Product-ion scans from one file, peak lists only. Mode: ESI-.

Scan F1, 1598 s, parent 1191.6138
(1077.588 : 100)
(1078.594 : 34)
(131.035 : 30)
(191.056 : 26)
(1059.571 : 20)
(945.538 : 17)
(783.489 : 15)
(149.045 : 12)
(765.481 : 10)
(161.046 : 8)

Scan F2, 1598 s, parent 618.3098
(131.035 : 100)
(191.056 : 80)
(149.046 : 33)
(161.046 : 28)
(143.035 : 15)
(459.385 : 10)
(173.045 : 8)
(159.030 : 7)
(233.067 : 6)
(179.056 : 6)

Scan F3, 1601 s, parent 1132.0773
(1077.589 : 100)
(945.538 : 61)
(1078.595 : 54)
(927.533 : 45)
(987.552 : 38)
(946.551 : 31)
(1059.572 : 26)
(191.056 : 24)
(783.489 : 23)
(928.539 : 22)

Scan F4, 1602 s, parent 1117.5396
(945.538 : 100)
(927.533 : 83)
(946.551 : 32)
(987.552 : 30)
(621.440 : 28)
(765.481 : 26)
(161.046 : 26)
(928.540 : 24)
(783.489 : 20)
(143.035 : 18)

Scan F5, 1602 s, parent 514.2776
(113.024 : 100)
(161.046 : 48)
(143.035 : 18)
(125.024 : 15)
(459.384 : 11)
(119.035 : 9)
(159.030 : 9)
(179.056 : 3)
(114.028 : 3)
(460.388 : 3)

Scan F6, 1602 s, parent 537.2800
(113.024 : 100)
(161.046 : 44)
(143.035 : 21)
(125.025 : 17)
(459.385 : 10)
(119.035 : 10)
(159.030 : 6)
(114.028 : 5)
(460.388 : 4)
(245.066 : 4)

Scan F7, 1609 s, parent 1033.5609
(945.538 : 100)
(113.024 : 32)
(946.551 : 31)
(783.489 : 19)
(927.532 : 17)
(161.046 : 15)
(621.440 : 15)
(765.481 : 13)
(119.035 : 8)
(143.035 : 8)

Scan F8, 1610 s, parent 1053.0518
(945.538 : 100)
(946.551 : 49)
(927.533 : 49)
(987.552 : 31)
(928.539 : 23)
(621.439 : 18)
(783.489 : 17)
(988.559 : 16)
(765.481 : 16)
(161.046 : 14)

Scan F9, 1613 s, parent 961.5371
(915.532 : 100)
(621.440 : 38)
(783.489 : 34)
(916.531 : 28)
(101.024 : 28)
(113.024 : 20)
(161.046 : 15)
(459.385 : 11)
(622.439 : 9)
(784.491 : 8)

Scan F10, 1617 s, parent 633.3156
(161.046 : 100)
(179.057 : 97)
(553.293 : 77)
(221.067 : 55)
(143.035 : 52)
(553.794 : 38)
(621.440 : 26)
(323.098 : 24)
(472.270 : 13)
(459.385 : 13)

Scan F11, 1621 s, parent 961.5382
(149.045 : 100)
(131.035 : 81)
(101.024 : 76)
(191.056 : 61)
(915.532 : 43)
(113.024 : 33)
(293.088 : 18)
(125.024 : 17)
(621.439 : 15)
(916.530 : 10)

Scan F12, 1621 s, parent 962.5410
(149.045 : 100)
(131.035 : 82)
(101.024 : 74)
(191.056 : 59)
(113.024 : 35)
(916.531 : 23)
(915.532 : 22)
(125.024 : 17)
(293.088 : 15)
(621.439 : 10)

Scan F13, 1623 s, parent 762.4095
(762.406 : 100)
(277.120 : 46)
(113.072 : 17)
(233.130 : 16)
(257.130 : 15)
(535.258 : 14)
(130.087 : 10)
(390.204 : 8)
(213.140 : 7)
(180.067 : 7)

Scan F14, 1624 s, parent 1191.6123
(1077.588 : 100)
(1078.594 : 34)
(131.035 : 21)
(149.045 : 18)
(1059.571 : 18)
(191.056 : 16)
(783.490 : 10)
(945.538 : 10)
(915.532 : 7)
(1060.579 : 6)

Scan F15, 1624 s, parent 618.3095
(149.046 : 100)
(131.035 : 96)
(191.056 : 74)
(538.288 : 28)
(161.046 : 27)
(293.088 : 24)
(538.789 : 17)
(143.035 : 16)
(233.067 : 9)
(459.385 : 8)

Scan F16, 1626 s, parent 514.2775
(113.024 : 100)
(161.046 : 31)
(125.024 : 19)
(143.035 : 18)
(159.030 : 10)
(459.385 : 8)
(119.035 : 6)
(111.009 : 5)
(471.233 : 3)
(153.055 : 3)

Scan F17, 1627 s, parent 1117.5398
(945.538 : 100)
(927.532 : 96)
(946.550 : 32)
(928.539 : 31)
(161.046 : 29)
(765.481 : 25)
(621.439 : 25)
(783.489 : 24)
(143.035 : 18)
(987.551 : 17)

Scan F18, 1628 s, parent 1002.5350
(915.532 : 100)
(916.531 : 90)
(113.024 : 52)
(621.439 : 41)
(783.489 : 29)
(622.439 : 25)
(161.046 : 23)
(459.385 : 21)
(917.541 : 20)
(784.490 : 17)

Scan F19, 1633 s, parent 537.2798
(113.024 : 100)
(161.046 : 46)
(143.035 : 22)
(125.024 : 15)
(459.385 : 9)
(119.035 : 9)
(159.030 : 6)
(131.035 : 5)
(375.291 : 4)
(155.035 : 3)

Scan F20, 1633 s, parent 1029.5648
(945.538 : 100)
(927.532 : 77)
(113.024 : 73)
(621.439 : 30)
(161.046 : 26)
(765.481 : 25)
(946.551 : 25)
(783.489 : 21)
(143.035 : 20)
(928.539 : 19)

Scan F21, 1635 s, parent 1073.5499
(945.538 : 100)
(927.532 : 83)
(113.024 : 72)
(987.553 : 34)
(946.551 : 32)
(621.440 : 31)
(161.046 : 31)
(765.481 : 30)
(928.539 : 26)
(783.489 : 22)

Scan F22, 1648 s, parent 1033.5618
(945.538 : 100)
(927.532 : 54)
(113.024 : 43)
(946.551 : 33)
(621.439 : 26)
(783.489 : 24)
(161.046 : 23)
(987.552 : 19)
(765.481 : 16)
(928.539 : 15)

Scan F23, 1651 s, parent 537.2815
(113.024 : 100)
(455.353 : 57)
(161.046 : 36)
(143.035 : 19)
(125.024 : 16)
(119.035 : 14)
(456.356 : 13)
(459.385 : 10)
(167.035 : 8)
(139.004 : 8)

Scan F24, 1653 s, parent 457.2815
(295.228 : 100)
(457.280 : 66)
(59.014 : 34)
(89.024 : 18)
(277.218 : 18)
(71.014 : 16)
(296.231 : 16)
(101.024 : 16)
(119.035 : 11)
(113.024 : 8)

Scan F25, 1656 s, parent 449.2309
(152.996 : 100)
(78.959 : 36)
(449.233 : 4)
(171.007 : 4)
(96.970 : 3)
(153.999 : 2)

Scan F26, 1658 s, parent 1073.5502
(945.538 : 100)
(927.532 : 79)
(113.024 : 63)
(946.551 : 32)
(621.439 : 30)
(987.552 : 29)
(765.481 : 29)
(161.046 : 27)
(928.538 : 23)
(783.489 : 22)

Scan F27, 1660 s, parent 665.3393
(295.228 : 100)
(341.108 : 30)
(89.024 : 25)
(71.014 : 21)
(87.009 : 19)
(101.024 : 19)
(277.218 : 19)
(319.228 : 18)
(113.024 : 18)
(179.056 : 12)

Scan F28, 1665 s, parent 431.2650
(311.223 : 100)
(193.999 : 46)
(78.959 : 43)
(61.988 : 40)
(232.961 : 40)
(51.015 : 38)
(123.115 : 37)
(319.333 : 36)
(80.008 : 36)
(172.842 : 35)

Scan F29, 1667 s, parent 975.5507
(929.548 : 100)
(930.548 : 30)
(113.024 : 15)
(783.489 : 13)
(161.046 : 10)
(621.439 : 10)
(767.494 : 8)
(119.035 : 5)
(459.385 : 5)
(603.429 : 4)

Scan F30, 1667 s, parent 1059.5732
(945.538 : 100)
(946.540 : 29)
(113.024 : 24)
(783.489 : 19)
(621.440 : 14)
(161.046 : 11)
(927.533 : 11)
(765.481 : 10)
(143.035 : 6)
(119.035 : 6)

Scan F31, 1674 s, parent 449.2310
(152.996 : 100)
(78.959 : 40)
(449.230 : 5)
(96.970 : 4)
(171.007 : 3)
(153.999 : 2)

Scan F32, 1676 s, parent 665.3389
(295.228 : 100)
(89.024 : 38)
(341.108 : 32)
(71.014 : 32)
(277.218 : 28)
(101.024 : 23)
(113.024 : 19)
(119.035 : 19)
(171.103 : 16)
(179.056 : 15)

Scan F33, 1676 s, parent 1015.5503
(929.548 : 100)
(621.440 : 29)
(930.547 : 27)
(113.024 : 26)
(459.385 : 13)
(783.489 : 12)
(161.046 : 10)
(143.035 : 10)
(911.533 : 10)
(765.481 : 10)

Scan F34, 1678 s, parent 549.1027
(121.030 : 100)
(165.019 : 48)
(417.098 : 5)
(122.033 : 4)
(313.072 : 4)
(549.103 : 4)
(225.056 : 3)
(166.023 : 3)
(197.061 : 2)
(181.066 : 2)

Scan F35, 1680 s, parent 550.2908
(121.029 : 100)
(165.019 : 40)
(122.033 : 35)
(166.023 : 28)
(161.046 : 19)
(152.996 : 18)
(255.233 : 12)
(143.035 : 9)
(125.025 : 7)
(418.102 : 7)

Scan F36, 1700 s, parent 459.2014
(336.260 : 100)
(454.996 : 99)
(450.107 : 96)
(394.029 : 90)
(56.964 : 88)
(166.180 : 85)
(235.894 : 84)
(170.028 : 81)
(445.993 : 80)
(234.963 : 79)

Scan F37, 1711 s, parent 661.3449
(161.046 : 100)
(179.056 : 82)
(553.293 : 72)
(141.092 : 60)
(221.067 : 59)
(621.439 : 40)
(553.793 : 39)
(143.035 : 31)
(159.030 : 20)
(323.098 : 13)

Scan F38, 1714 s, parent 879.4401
(835.453 : 100)
(836.450 : 29)
(613.374 : 18)
(713.428 : 11)
(569.386 : 9)
(455.353 : 9)
(99.009 : 9)
(523.378 : 9)
(113.024 : 6)
(101.024 : 6)

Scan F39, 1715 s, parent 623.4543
(311.223 : 100)
(171.103 : 53)
(293.212 : 23)
(185.118 : 14)
(312.227 : 11)
(139.113 : 10)
(201.113 : 8)
(275.203 : 6)
(183.103 : 4)
(127.113 : 4)

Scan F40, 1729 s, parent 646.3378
(255.233 : 100)
(191.056 : 84)
(149.045 : 44)
(152.996 : 42)
(161.046 : 28)
(621.434 : 23)
(141.092 : 21)
(391.227 : 16)
(253.217 : 12)
(227.857 : 9)

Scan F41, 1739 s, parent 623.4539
(311.223 : 100)
(171.103 : 29)
(312.227 : 13)
(293.213 : 11)
(201.113 : 6)
(139.113 : 6)
(185.119 : 5)
(78.959 : 4)
(275.202 : 3)
(152.996 : 3)

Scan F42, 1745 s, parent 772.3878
(161.046 : 100)
(179.056 : 89)
(553.293 : 71)
(221.067 : 61)
(765.481 : 47)
(621.440 : 38)
(574.300 : 35)
(553.793 : 33)
(766.481 : 20)
(459.384 : 19)

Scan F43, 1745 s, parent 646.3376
(255.233 : 100)
(149.046 : 61)
(191.056 : 51)
(152.996 : 43)
(161.046 : 30)
(141.092 : 27)
(391.227 : 17)
(143.035 : 17)
(538.794 : 16)
(621.440 : 14)

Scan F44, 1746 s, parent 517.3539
(471.348 : 100)
(152.996 : 67)
(78.959 : 35)
(472.352 : 29)
(75.910 : 28)
(54.932 : 28)
(378.308 : 27)
(463.159 : 26)
(272.021 : 26)
(194.212 : 26)

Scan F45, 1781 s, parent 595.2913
(152.996 : 100)
(279.233 : 93)
(78.959 : 34)
(241.012 : 33)
(595.291 : 33)
(315.050 : 24)
(223.002 : 12)
(280.236 : 9)
(96.970 : 6)
(259.023 : 4)

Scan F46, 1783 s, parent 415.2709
(295.228 : 100)
(88.061 : 23)
(323.349 : 21)
(107.137 : 19)
(184.915 : 18)
(150.174 : 17)

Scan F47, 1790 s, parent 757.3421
(152.996 : 100)
(279.233 : 56)
(150.980 : 25)
(757.343 : 24)
(577.280 : 20)
(433.236 : 14)
(477.100 : 6)
(297.039 : 5)
(96.970 : 5)
(280.236 : 5)

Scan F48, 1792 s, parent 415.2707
(295.228 : 100)
(378.264 : 50)
(62.901 : 32)
(336.307 : 30)
(129.060 : 29)
(379.267 : 29)
(120.962 : 29)
(369.158 : 28)
(306.960 : 26)
(150.015 : 25)

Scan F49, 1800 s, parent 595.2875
(279.233 : 100)
(152.996 : 69)
(595.291 : 51)
(241.012 : 49)
(78.959 : 31)
(315.050 : 21)
(96.970 : 10)
(280.236 : 9)
(415.226 : 7)
(223.001 : 2)

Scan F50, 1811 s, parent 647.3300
(277.218 : 100)
(89.024 : 40)
(71.014 : 31)
(101.024 : 24)
(341.108 : 24)
(119.035 : 21)
(113.024 : 19)
(179.056 : 15)
(278.222 : 9)
(87.009 : 8)

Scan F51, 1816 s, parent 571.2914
(152.996 : 100)
(255.233 : 89)
(571.288 : 39)
(241.012 : 32)
(78.959 : 29)
(315.050 : 25)
(223.002 : 12)
(256.236 : 10)
(96.970 : 6)
(171.007 : 5)

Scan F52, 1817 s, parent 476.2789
(279.233 : 100)
(280.236 : 13)
(78.959 : 9)
(476.279 : 5)
(152.996 : 3)
(171.007 : 3)
(214.049 : 3)

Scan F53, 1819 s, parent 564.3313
(279.233 : 100)
(280.236 : 12)
(504.309 : 4)
(78.959 : 3)
(242.080 : 2)

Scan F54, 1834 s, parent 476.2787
(279.233 : 100)
(280.236 : 13)
(196.038 : 11)
(78.959 : 11)
(140.012 : 5)
(476.279 : 4)
(214.049 : 2)

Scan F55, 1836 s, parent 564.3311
(279.233 : 100)
(504.308 : 15)
(280.236 : 11)
(224.070 : 10)
(78.959 : 7)
(505.311 : 3)
(242.080 : 2)
(152.996 : 2)
(168.043 : 2)

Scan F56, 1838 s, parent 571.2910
(255.233 : 100)
(571.288 : 72)
(152.996 : 70)
(241.012 : 47)
(78.959 : 26)
(315.050 : 24)
(256.236 : 10)
(391.227 : 8)
(96.970 : 8)
(223.002 : 2)

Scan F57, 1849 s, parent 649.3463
(279.233 : 100)
(87.009 : 42)
(293.249 : 39)
(341.108 : 29)
(113.024 : 28)
(71.014 : 26)
(89.024 : 25)
(101.024 : 24)
(179.056 : 11)
(119.035 : 10)

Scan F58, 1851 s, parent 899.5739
(279.233 : 100)
(293.249 : 42)
(341.108 : 34)
(113.024 : 24)
(101.024 : 23)
(295.228 : 17)
(179.056 : 13)
(323.098 : 10)
(280.236 : 9)
(161.046 : 8)

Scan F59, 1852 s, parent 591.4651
(295.228 : 100)
(277.218 : 35)
(171.103 : 18)
(296.231 : 10)
(278.221 : 4)

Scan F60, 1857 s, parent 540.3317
(255.233 : 100)
(256.236 : 9)
(480.311 : 5)
(78.959 : 2)
(242.080 : 2)
